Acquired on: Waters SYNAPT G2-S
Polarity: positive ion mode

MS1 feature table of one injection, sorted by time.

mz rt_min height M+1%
551.888 20.15 5.9e2 -
337.357 20.15 5.3e2 -
451.826 20.15 3.7e2 -
395.102 20.16 5.4e2 -
600.468 20.16 4.3e2 -
327.338 20.16 5.3e2 -
303.738 20.16 5.6e2 -
369.287 20.16 3.9e2 -
404.307 20.17 5.8e2 -
372.102 20.18 6.6e2 -
550.316 20.18 6.4e2 41
559.380 20.18 5.8e2 -
282.052 20.18 4.9e2 -
512.416 20.18 4.5e2 -
606.469 20.18 4.2e2 -
452.822 20.18 4.1e2 -
563.430 20.18 3.6e2 -
277.038 20.18 3.6e2 -
415.037 20.19 6.4e2 -
503.324 20.19 4.6e2 -
435.249 20.19 3.8e2 -
267.000 20.19 3.7e2 -
544.310 20.19 3.5e2 -
370.295 20.19 5.1e2 -
559.887 20.19 4.9e2 -
500.279 20.19 4.7e2 -
396.264 20.19 3.8e2 -
507.115 20.19 3.7e2 -
468.389 20.19 3.5e2 -
434.246 20.20 6.9e2 -
545.343 20.20 4.6e2 -
544.844 20.20 3.7e2 -
552.379 20.20 6.9e2 -
299.162 20.20 4.3e2 -
281.295 20.20 4.8e2 -
517.306 20.21 4.0e2 -
644.500 20.21 3.8e2 -
398.375 20.22 5.0e2 -
468.390 20.24 3.7e2 -
111.092 20.25 5.6e2 -
559.381 20.25 5.2e2 -
421.232 20.25 4.4e2 -
404.809 20.25 4.0e2 -
637.302 20.25 3.7e2 -
564.333 20.26 6.0e2 -
397.300 20.26 4.0e2 -
400.255 20.26 5.3e2 -
496.356 20.26 3.9e2 -
429.277 20.26 3.8e2 -
382.306 20.26 3.7e2 -
537.381 20.26 3.7e2 -
317.699 20.26 3.6e2 -
388.754 20.26 3.4e2 -
410.791 20.27 6.4e2 -
474.323 20.27 5.6e2 -
545.348 20.27 5.0e2 -
457.306 20.27 4.8e2 -
400.274 20.27 4.6e2 -
245.066 20.27 5.0e2 -
426.076 20.27 4.4e2 -
374.260 20.28 5.1e2 -
563.426 20.28 4.6e2 -
503.327 20.28 4.1e2 -
221.030 20.28 3.4e2 -
454.435 20.28 6.7e2 -
485.114 20.28 4.1e2 -
329.252 20.29 5.6e2 -
363.253 20.29 4.2e2 -
570.458 20.29 3.5e2 -
304.301 20.29 5.4e2 -
453.423 20.29 5.0e2 -
353.060 20.29 5.0e2 -
451.326 20.29 4.5e2 -
528.881 20.30 3.8e2 -
341.774 20.30 4.7e2 -
427.410 20.30 4.7e2 -
307.311 20.31 3.9e2 -
499.294 20.32 3.5e2 -
431.069 20.32 3.8e2 -
254.164 20.32 3.5e2 -
474.326 20.32 5.8e2 -
507.322 20.32 5.8e2 -
606.468 20.32 4.6e2 -
453.320 20.32 3.6e2 -
310.236 20.33 6.4e2 -
106.087 20.33 6.3e2 -
564.338 20.33 5.4e2 52
223.027 20.33 3.9e2 -
353.055 20.36 6.6e2 -
600.467 20.36 4.0e2 -
277.039 20.36 3.7e2 -
444.311 20.36 3.7e2 -
536.883 20.37 5.0e2 -
283.050 20.37 4.5e2 -
444.349 20.37 3.7e2 -
395.107 20.37 3.6e2 -
637.297 20.37 3.5e2 -
645.534 20.37 4.6e2 -
404.307 20.37 6.0e2 41
454.439 20.38 5.3e2 -
260.165 20.38 5.3e2 -
544.305 20.38 5.0e2 -
403.351 20.38 4.3e2 -
434.252 20.38 3.5e2 -
283.264 20.38 5.9e2 -
415.039 20.38 5.1e2 -
397.300 20.38 5.1e2 -
559.886 20.38 5.0e2 39
388.756 20.38 3.5e2 -
319.085 20.38 3.5e2 -
474.330 20.39 5.3e2 -
537.380 20.39 3.5e2 -
399.256 20.39 5.4e2 -
396.263 20.39 5.0e2 -
657.219 20.39 4.6e2 -
488.352 20.39 4.5e2 -
564.332 20.40 4.4e2 -
479.269 20.40 3.9e2 -
353.060 20.40 3.7e2 -
556.436 20.40 4.3e2 -
363.286 20.40 3.6e2 -
551.887 20.41 5.4e2 -
544.314 20.43 4.0e2 -
466.820 20.44 4.5e2 -
224.065 20.44 3.9e2 -
279.094 20.45 6.0e2 -
556.443 20.45 4.9e2 -
538.381 20.45 3.4e2 -
282.053 20.45 4.3e2 -
254.163 20.45 3.8e2 -
111.094 20.45 3.5e2 -
434.253 20.46 4.3e2 -
559.389 20.47 3.9e2 -
294.693 20.47 3.8e2 -
484.317 20.47 3.7e2 -
468.393 20.48 4.0e2 -
479.277 20.48 4.7e2 -
499.294 20.48 3.8e2 -
544.378 20.48 3.6e2 -
577.284 20.48 3.4e2 -
507.322 20.48 5.7e2 -
466.321 20.48 5.6e2 -
466.814 20.48 4.7e2 73
479.261 20.48 4.5e2 -
373.099 20.48 3.8e2 -
426.079 20.48 3.4e2 -
510.335 20.49 4.1e2 -
451.821 20.49 4.0e2 -
537.383 20.49 3.9e2 -
515.348 20.50 5.2e2 -
453.426 20.50 3.7e2 -
546.350 20.51 3.8e2 -
529.380 20.51 4.2e2 -
474.325 20.52 5.7e2 -
604.297 20.52 3.7e2 -
395.102 20.53 5.7e2 -
170.130 20.53 5.5e2 -
357.069 20.53 4.7e2 -
381.802 20.53 4.5e2 -
415.037 20.53 5.0e2 -
304.302 20.53 4.8e2 34
488.354 20.53 4.1e2 -
394.109 20.54 6.9e2 -
397.302 20.55 4.9e2 -
427.412 20.55 4.1e2 -
545.351 20.55 3.7e2 -
541.216 20.55 3.4e2 -
559.383 20.56 5.3e2 -
551.390 20.56 4.6e2 -
382.291 20.57 5.8e2 -
374.256 20.60 4.0e2 -
479.270 20.62 5.0e2 -
606.472 20.62 4.0e2 -
563.433 20.62 3.7e2 -
564.348 20.63 3.7e2 -
434.098 20.64 4.8e2 -
454.437 20.64 5.9e2 -
545.348 20.64 5.0e2 -
370.296 20.64 4.6e2 -
327.335 20.64 3.5e2 -
468.124 20.65 4.2e2 -
445.122 20.65 3.9e2 -
657.211 20.65 3.5e2 -
341.270 20.65 5.8e2 -
512.414 20.65 4.3e2 45
388.257 20.65 4.1e2 -
637.299 20.65 3.5e2 -
452.322 20.66 4.5e2 91
567.327 20.66 4.0e2 -
485.109 20.66 3.4e2 -
535.263 20.66 4.6e2 -
434.249 20.66 3.9e2 -
581.156 20.66 3.9e2 -
485.113 20.66 3.9e2 -
260.165 20.66 3.5e2 -
282.052 20.66 6.4e2 -
402.350 20.66 3.8e2 -
337.358 20.67 5.9e2 -
510.332 20.67 3.7e2 -
357.066 20.67 3.6e2 -
